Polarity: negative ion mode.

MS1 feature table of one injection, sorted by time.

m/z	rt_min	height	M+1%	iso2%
116.927	2.26	1.9e1	-	-
629.184	2.26	1.6e1	-	-
1167.361	2.27	9.1e0	-	-
1691.995	2.27	5.1e0	-	-
162.893	2.29	7.1e0	-	-
378.028	2.29	6.1e0	-	-
372.041	2.30	2.6e1	-	-
574.063	2.32	2.2e1	-	-
103.920	2.33	1.3e1	-	-
1239.384	2.33	7.1e0	-	-
658.011	2.33	7.1e0	-	-
1086.328	2.33	9.1e0	-	-
100.936	2.33	5.1e0	-	-
173.870	2.35	4.1e0	-	-
134.991	2.36	1.0e1	-	-
174.879	2.37	7.1e0	-	-
819.260	2.37	6.1e0	-	-
102.949	2.38	1.8e1	-	-
206.967	2.38	1.0e1	-	-
134.985	2.40	5.1e0	-	-
119.050	2.41	1.4e1	-	-
183.014	2.41	1.3e1	-	-
506.136	2.42	1.1e1	-	-
367.069	2.43	3.2e1	-	-
520.169	2.44	7.1e0	-	-
173.865	2.44	4.1e0	-	-
116.931	2.44	1.7e1	-	-
249.001	2.44	6.1e0	-	-
344.078	2.45	1.4e1	-	-
175.060	2.45	4.1e0	-	-
101.025	2.46	1.6e1	-	-
206.973	2.46	9.1e0	-	-
162.983	2.48	6.1e0	-	-
134.867	2.48	5.1e0	-	-
589.001	2.48	3.0e0	-	-
178.975	2.49	6.1e0	-	-
1021.294	2.49	3.0e0	-	-
385.111	2.53	2.0e1	-	-
181.048	2.53	6.1e0	-	-
177.911	2.53	4.1e0	-	-
309.069	2.55	3.4e1	-	-
413.075	2.55	3.0e0	-	-
1399.895	2.55	2.0e0	-	-
374.061	2.55	3.7e1	-	-
118.991	2.55	7.1e0	-	-
146.942	2.55	5.4e0	-	-
103.056	2.56	1.2e1	-	-
565.046	2.56	1.1e1	-	-
383.080	2.57	3.0e0	-	-
128.927	2.57	2.0e0	-	-
481.035	2.59	2.0e1	-	-
493.016	2.60	2.5e1	-	-
1269.378	2.60	4.1e0	-	-
417.989	2.62	8.1e0	-	-
534.025	2.62	4.1e0	-	-
134.987	2.63	9.1e0	-	-
167.035	2.66	2.5e1	-	-
156.067	2.66	1.8e1	-	-
306.075	2.66	1.0e1	-	-
133.046	2.67	6.1e0	-	-
363.063	2.67	5.1e0	-	-
407.044	2.67	5.1e0	-	-
161.038	2.68	8.1e0	-	-
393.013	2.68	6.1e0	-	-
472.974	2.69	1.3e1	-	-
886.212	2.69	6.7e0	-	-
116.930	2.70	2.4e1	-	-
183.016	2.71	1.6e1	-	-
834.293	2.71	1.1e1	-	-
146.935	2.72	9.1e0	-	-
178.978	2.73	7.1e0	-	-
152.898	2.73	5.1e0	-	-
423.068	2.74	2.0e0	-	-
173.871	2.75	1.1e1	-	-
118.994	2.76	4.1e0	-	-
508.098	2.77	3.0e1	-	-
195.966	2.77	6.1e0	-	-
190.922	2.79	9.1e0	-	-
134.991	2.79	9.1e0	-	-
156.896	2.79	5.1e0	-	-
229.023	2.80	5.1e0	-	-
339.119	2.81	3.2e1	-	-
536.064	2.81	2.0e0	-	-
161.081	2.82	2.7e1	-	-
833.286	2.82	8.1e0	-	-
146.935	2.82	6.1e0	-	-
158.895	2.82	7.1e0	-	-
595.202	2.83	5.1e0	-	-
451.038	2.84	1.2e1	-	-
520.066	2.86	8.0e0	-	-
118.990	2.86	5.1e0	-	-
102.948	2.87	1.5e1	-	-
580.002	2.87	9.7e0	-	-
657.224	2.87	7.1e0	-	-
152.897	2.87	7.1e0	-	-
534.009	2.88	9.1e0	-	-
206.975	2.89	1.3e1	-	-
162.985	2.89	1.0e1	-	-
376.030	2.90	8.1e0	-	-
671.250	2.90	5.1e0	-	-
103.920	2.91	1.1e1	-	-
513.181	2.92	9.1e0	-	-
370.085	2.92	2.0e0	-	-
183.020	2.93	1.1e1	-	-
1091.319	2.93	7.1e0	-	-
535.169	2.93	5.1e0	-	-
101.933	2.93	4.1e0	-	-
116.926	2.93	2.6e1	-	-
432.097	2.93	8.1e0	-	-
401.800	2.93	3.0e0	-	-
118.994	2.94	6.1e0	-	-
147.891	2.94	5.1e0	-	-
145.928	2.96	7.1e0	-	-
156.894	2.96	4.1e0	-	-
151.921	2.96	3.0e0	-	-
478.096	2.97	2.7e1	22	-
611.149	2.97	8.1e0	-	-
103.916	2.99	6.1e0	-	-
339.912	2.99	3.0e0	-	-
158.980	2.99	2.0e1	-	-
162.894	2.99	4.1e0	-	-
203.968	3.00	1.0e1	-	-
157.974	3.00	8.5e0	-	-
1154.445	3.01	9.1e0	-	-
1153.405	3.02	2.9e1	-	-
116.931	3.03	1.8e1	-	-
112.989	3.03	5.1e0	-	-
161.045	3.04	4.1e0	-	-
386.081	3.04	3.0e0	-	-
103.924	3.04	1.0e1	-	-
397.118	3.04	8.4e0	-	-
134.992	3.04	8.1e0	-	-
146.900	3.04	5.1e0	-	-
183.018	3.05	1.5e1	-	-
306.077	3.05	1.4e1	-	-
611.134	3.05	6.1e0	-	-
102.949	3.06	2.4e1	-	-
145.931	3.06	8.1e0	-	-
533.151	3.07	2.5e1	-	-
586.692	3.07	2.0e0	-	-
118.991	3.08	7.7e0	-	-
100.933	3.08	4.1e0	-	-
547.173	3.08	4.1e0	-	-
156.889	3.08	3.0e0	-	-
136.908	3.08	2.0e0	-	-
103.920	3.09	1.0e1	-	-
190.931	3.09	5.1e0	-	-
446.131	3.10	5.1e0	-	-
160.892	3.10	4.1e0	-	-
116.926	3.10	2.0e1	-	-
1153.426	3.10	7.1e0	-	-
445.145	3.12	7.6e0	-	-
134.986	3.12	7.5e0	-	-
164.891	3.12	3.0e0	-	-
306.081	3.14	3.2e1	-	-
517.158	3.15	4.1e0	-	-
178.982	3.15	9.1e0	-	-
112.986	3.15	7.1e0	-	-
113.024	3.17	1.1e1	-	-
145.929	3.17	7.8e0	-	-
547.147	3.17	4.1e0	-	-
190.927	3.19	4.1e0	-	-
116.930	3.20	3.0e1	13	-
1473.521	3.20	3.0e1	-	-
287.064	3.20	2.6e1	-	-
337.973	3.20	1.2e1	-	-
108.020	3.21	2.0e1	-	-
367.987	3.21	7.7e0	-	-
229.027	3.21	7.1e0	-	-
178.973	3.21	7.1e0	-	-
385.109	3.22	3.1e1	-	-
376.037	3.22	3.1e0	-	-
191.035	3.23	2.5e1	-	-
206.965	3.25	8.1e0	-	-
514.148	3.26	1.4e1	-	-
767.139	3.31	3.7e1	-	-
553.181	3.31	3.4e1	-	-
528.164	3.31	3.0e0	-	-
399.121	3.32	5.1e0	-	-
784.153	3.33	2.5e1	-	-
217.874	3.33	3.0e0	-	-
1793.619	3.34	2.0e1	-	-
306.076	3.34	1.5e1	-	-
1794.656	3.34	1.1e1	-	-
102.947	3.35	1.5e1	-	-
644.980	3.39	2.4e1	-	-
115.922	3.39	1.2e1	-	-
1027.191	3.39	1.2e1	-	-
461.027	3.40	3.0e1	-	-
179.886	3.40	1.5e1	-	-
116.927	3.41	3.3e1	-	-
465.062	3.41	2.6e1	-	-
654.162	3.41	1.4e1	-	-
920.074	3.42	3.4e1	-	-
226.876	3.42	2.5e1	-	-
1161.282	3.42	3.6e1	-	-
152.897	3.42	2.1e1	-	-
448.384	3.42	2.0e1	-	-
448.833	3.42	1.7e1	-	-
560.085	3.42	1.0e1	-	-
217.861	3.44	4.1e0	-	-
277.121	3.46	2.7e1	-	-
547.168	3.47	2.7e1	-	-
399.100	3.48	7.1e0	-	-
1056.359	3.48	8.1e0	-	-
134.986	3.49	1.0e1	-	-
445.047	3.49	9.1e0	-	-
161.044	3.50	1.5e1	-	-
482.044	3.50	9.1e0	-	-
811.204	3.50	6.1e0	-	-
174.883	3.51	9.1e0	-	-
785.174	3.51	8.1e0	-	-
103.916	3.52	9.1e0	-	-
1216.913	3.53	1.8e1	-	-
593.008	3.53	3.0e0	-	-
385.113	3.54	2.0e1	-	-
102.947	3.54	1.8e1	-	-
183.018	3.54	1.7e1	-	-
1217.417	3.54	1.2e1	-	-
195.068	3.55	5.1e0	-	-
1216.388	3.56	1.2e1	91	-
206.981	3.57	1.1e1	-	-
623.191	3.58	1.4e1	-	-
496.071	3.59	2.1e1	-	-
784.144	3.59	2.0e1	-	-
1377.470	3.59	1.3e1	-	-
713.200	3.59	7.1e0	-	-
901.248	3.61	1.7e1	-	-
1134.300	3.62	7.1e0	-	-
1378.452	3.62	5.1e0	-	-
102.952	3.63	2.1e1	-	-
117.925	3.63	7.5e0	-	-
115.918	3.63	6.8e0	-	-
178.976	3.64	1.2e1	-	-
1536.527	3.66	5.1e0	-	-
156.898	3.66	4.1e0	-	-
444.057	3.66	3.4e0	-	-
736.159	3.68	2.8e1	-	-
784.166	3.68	1.7e1	-	-
737.166	3.69	2.5e1	-	-
523.202	3.70	1.4e1	-	-
134.867	3.70	5.7e0	-	-
455.095	3.70	3.0e1	-	-
103.920	3.70	1.2e1	-	-
190.048	3.70	1.1e1	-	-
156.886	3.71	5.1e0	-	-
1697.119	3.72	6.1e0	-	-
112.986	3.72	6.1e0	-	-
355.098	3.73	1.3e1	-	-
162.981	3.73	9.8e0	-	-
579.017	3.73	5.1e0	-	-
870.114	3.74	3.2e1	-	-
623.158	3.74	1.4e1	-	-
554.022	3.75	1.9e1	-	-
224.063	3.75	1.7e1	-	-
794.124	3.75	1.7e1	-	-
161.044	3.75	2.5e1	-	-
101.020	3.75	1.2e1	-	-
306.079	3.75	8.1e0	-	-
317.023	3.75	7.1e0	-	-
116.929	3.76	3.1e1	-	-
415.052	3.77	1.6e1	-	-
146.938	3.77	1.1e1	-	-
755.219	3.78	1.7e1	-	-
451.054	3.80	1.9e1	-	-
132.874	3.80	8.3e0	-	-
327.125	3.81	2.2e1	-	-
466.088	3.81	3.0e1	-	-
650.085	3.81	1.7e1	-	-
455.082	3.83	1.8e1	-	-
237.078	3.84	3.6e1	-	-
990.202	3.84	2.7e1	-	-
487.054	3.84	1.7e1	-	-
183.016	3.84	1.1e1	-	-
903.314	3.84	6.1e0	-	-
176.846	3.84	5.1e0	-	-
509.978	3.85	3.6e1	-	-
827.149	3.85	3.4e1	-	-
502.054	3.85	3.1e1	-	-
600.072	3.85	2.5e1	-	-
417.106	3.85	2.1e1	-	-
941.105	3.85	1.2e1	-	-
938.319	3.85	1.2e1	-	-
149.023	3.85	1.0e1	-	-
113.026	3.86	1.5e1	-	-
193.047	3.86	2.5e1	-	-
115.924	3.86	1.1e1	-	-
651.124	3.86	9.1e0	-	-
582.180	3.87	2.7e1	-	-
433.208	3.88	2.1e1	-	-
103.921	3.88	9.1e0	-	-
862.178	3.92	1.6e1	-	-
875.170	3.92	3.5e1	-	-
447.049	3.92	2.3e1	-	-
515.025	3.92	1.8e1	-	-
543.050	3.92	1.2e1	-	-
577.975	3.93	3.0e1	-	-
874.160	3.93	2.6e1	-	-
547.035	3.93	2.3e1	-	-
573.987	3.93	1.2e1	-	-
565.022	3.93	1.0e1	-	-
259.007	3.93	8.1e0	-	-
103.918	3.94	1.3e1	-	-
651.104	3.96	3.2e1	-	-
784.141	3.96	1.1e1	-	-
235.067	3.96	9.1e0	-	-
772.211	3.97	7.1e0	-	-
221.081	3.97	2.0e1	-	-
225.059	3.97	1.4e1	-	-
791.181	3.98	2.5e1	-	-
179.071	3.98	2.3e1	-	-
531.039	3.99	3.3e1	-	-
427.097	3.99	3.0e1	-	-
191.029	3.99	3.0e1	-	-
121.030	4.01	1.1e1	-	-
697.199	4.02	2.4e1	-	-
492.104	4.03	3.2e1	-	-
205.124	4.03	2.7e1	-	-
162.983	4.03	1.0e1	-	-
605.101	4.03	3.5e1	-	-
161.041	4.03	3.2e1	-	-
307.085	4.04	2.1e1	-	-
501.167	4.04	1.7e1	-	-
669.197	4.04	1.5e1	-	-
553.185	4.04	1.5e1	-	-
604.070	4.04	1.5e1	-	-
116.926	4.05	3.6e1	-	-
591.163	4.07	9.0e0	-	-
611.121	4.07	6.1e0	-	-
183.014	4.08	1.4e1	-	-
926.344	4.08	9.1e0	-	-
162.980	4.09	9.1e0	-	-
903.303	4.09	6.1e0	-	-
206.972	4.10	1.2e1	-	-
112.982	4.10	4.1e0	-	-
586.208	4.11	8.1e0	-	-
115.923	4.12	1.5e1	-	-
483.028	4.12	3.0e0	-	-
741.233	4.13	3.7e1	-	-
521.205	4.13	1.5e1	-	-
173.877	4.13	8.1e0	-	-
917.240	4.13	4.1e0	-	-
667.199	4.14	3.2e1	-	-
134.994	4.14	9.1e0	-	-
667.182	4.14	3.4e1	-	-
1342.360	4.15	3.7e1	-	-
649.663	4.16	7.8e0	-	-
532.106	4.16	6.1e0	-	-
462.133	4.17	3.8e1	-	-
102.951	4.17	1.7e1	-	-
657.676	4.17	7.1e0	-	-
160.898	4.17	4.1e0	-	-
134.869	4.18	3.0e0	-	-
477.057	4.19	1.8e1	-	-
1359.353	4.19	1.1e1	-	-
729.246	4.19	1.1e1	-	-
100.934	4.19	6.1e0	-	-
115.003	4.20	2.7e1	-	-
605.078	4.20	1.1e1	-	-
697.203	4.20	1.1e1	-	-
534.163	4.21	3.1e1	-	-
778.218	4.21	6.1e0	-	-
770.193	4.22	1.6e1	-	-
731.209	4.22	7.1e0	-	-
174.877	4.23	7.6e0	-	-
206.970	4.24	1.4e1	-	-
145.933	4.24	6.1e0	-	-
190.930	4.25	8.1e0	-	-
596.153	4.26	2.3e1	-	-
447.085	4.26	2.0e1	-	-
519.160	4.26	1.1e1	-	-
103.926	4.26	8.1e0	-	-
422.029	4.26	8.1e0	-	-
411.004	4.26	6.1e0	-	-
754.193	4.26	4.1e0	-	-
778.265	4.27	1.4e1	-	-
402.089	4.28	2.9e1	-	-
160.043	4.28	2.0e1	-	-
460.127	4.28	1.6e1	-	-
132.868	4.28	3.0e0	-	-
161.045	4.29	3.1e1	-	-
915.281	4.29	2.4e1	-	-
101.025	4.29	2.0e1	-	-
695.076	4.29	1.5e1	-	-
536.949	4.29	9.1e0	-	-
335.045	4.30	3.4e1	-	-
681.132	4.30	1.2e1	-	-
306.072	4.30	6.1e0	-	-
115.919	4.30	1.1e1	-	-
692.080	4.32	3.7e1	-	-
873.304	4.32	8.1e0	-	-
871.328	4.33	2.7e1	-	-
519.174	4.34	1.8e1	-	-
755.211	4.35	3.3e1	-	-
118.996	4.35	7.1e0	-	-
777.264	4.35	3.7e1	-	-
944.339	4.35	3.0e1	-	-
763.286	4.35	2.1e1	-	-
893.268	4.35	1.2e1	-	-
146.943	4.35	1.2e1	-	-
